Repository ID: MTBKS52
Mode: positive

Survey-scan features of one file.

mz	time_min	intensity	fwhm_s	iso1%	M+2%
577.159	4.46	2.2e1	6	-	-
112.961	4.46	1.1e1	13	-	-
804.414	4.46	2.0e1	3	-	-
624.271	4.46	1.4e1	4	-	-
115.968	4.46	1.3e1	11	-	-
141.963	4.47	3.5e1	9	-	-
581.155	4.47	1.5e1	4	-	-
579.176	4.48	4.9e1	7	42	-
737.081	4.48	3.8e1	4	-	-
113.966	4.49	5.3e1	17	-	-
209.081	4.49	1.3e1	6	-	-
736.730	4.50	2.7e1	4	-	-
155.034	4.50	1.6e1	4	-	-
112.017	4.50	1.4e1	5	-	-
594.160	4.51	1.7e1	4	-	-
612.168	4.51	1.7e1	4	-	-
169.977	4.52	1.5e1	7	-	-
359.227	4.52	1.3e1	3	-	-
536.227	4.52	2.9e1	2	-	-
801.223	4.53	5.7e1	3	-	-
158.005	4.53	1.6e1	4	-	-
112.019	4.53	1.3e1	4	-	-
145.934	4.54	1.3e1	7	-	-
285.163	4.54	1.1e1	4	-	-
564.362	4.55	2.9e1	3	-	-
143.962	4.55	1.1e1	3	-	-
171.995	4.55	1.1e1	6	-	-
565.148	4.56	4.4e1	5	-	-
756.324	4.56	1.1e1	7	-	-
159.969	4.57	1.2e1	3	-	-
711.172	4.57	1.2e1	4	-	-
235.182	4.58	1.1e1	3	-	-
112.015	4.59	1.3e1	4	-	-
110.019	4.59	1.2e1	10	-	-
579.168	4.61	3.8e1	5	-	-
788.206	4.61	2.3e1	5	-	-
610.179	4.61	1.3e1	5	-	-
370.243	4.62	2.6e1	4	-	-
348.169	4.63	1.9e1	3	-	-
581.150	4.63	5.3e1	3	-	-
607.186	4.64	1.4e1	4	-	-
566.158	4.64	1.1e1	4	-	-
233.083	4.65	3.8e1	2	-	-
409.104	4.66	3.3e1	3	-	-
112.018	4.66	1.6e1	4	-	-
137.061	4.67	4.7e1	3	-	-
193.086	4.67	2.5e1	4	-	-
468.238	4.67	2.2e1	4	-	-
207.145	4.67	1.8e1	3	-	-
264.053	4.67	1.2e1	3	-	-
115.965	4.68	1.4e1	5	-	-
609.188	4.68	4.5e1	5	-	-
596.179	4.68	3.7e1	5	-	-
621.217	4.68	3.7e1	2	-	-
788.227	4.69	4.6e1	5	-	-
545.192	4.69	4.4e1	4	-	-
313.146	4.70	3.0e1	4	-	-
622.241	4.70	1.2e1	3	-	-
360.161	4.71	3.9e1	3	-	-
589.183	4.71	2.2e1	4	-	-
578.162	4.71	1.6e1	4	-	-
851.248	4.71	1.4e1	3	-	-
332.024	4.72	2.7e1	2	-	-
263.095	4.72	2.4e1	3	-	-
171.994	4.72	1.2e1	6	-	-
557.169	4.74	5.4e1	2	-	-
141.962	4.74	3.3e1	8	-	-
759.215	4.74	3.1e1	8	-	-
577.156	4.74	5.5e1	10	-	-
831.232	4.75	4.5e1	4	-	-
832.246	4.75	1.8e1	4	-	-
656.183	4.76	1.8e1	3	-	-
112.960	4.76	1.1e1	4	-	-
907.254	4.77	1.9e1	2	-	-
479.118	4.79	5.4e1	3	-	-
623.233	4.79	2.4e1	5	-	-
158.005	4.79	1.3e1	6	-	-
801.233	4.79	5.0e1	3	-	-
186.961	4.79	3.6e1	21	-	-
565.167	4.79	2.0e1	5	-	-
112.018	4.79	1.7e1	8	-	-
596.173	4.80	2.6e1	7	-	-
657.368	4.81	1.8e1	3	-	-
114.974	4.82	1.2e1	6	-	-
169.978	4.82	1.1e1	6	-	-
156.965	4.82	1.1e1	3	-	-
677.207	4.83	1.2e1	3	-	-
758.035	4.84	1.7e1	3	-	-
114.970	4.85	1.4e1	7	-	-
678.095	4.85	4.0e1	3	-	-
828.178	4.85	3.1e1	2	-	-
1654.350	4.85	2.1e1	2	-	-
427.570	4.85	1.3e1	2	-	-
833.225	4.86	3.1e1	3	65	-
1627.326	4.86	1.5e1	3	-	-
815.198	4.87	3.5e1	2	-	-
1624.368	4.87	3.1e1	3	125	-
165.056	4.87	3.0e1	3	-	-
1293.355	4.87	3.0e1	3	-	-
812.673	4.87	2.9e1	5	-	-
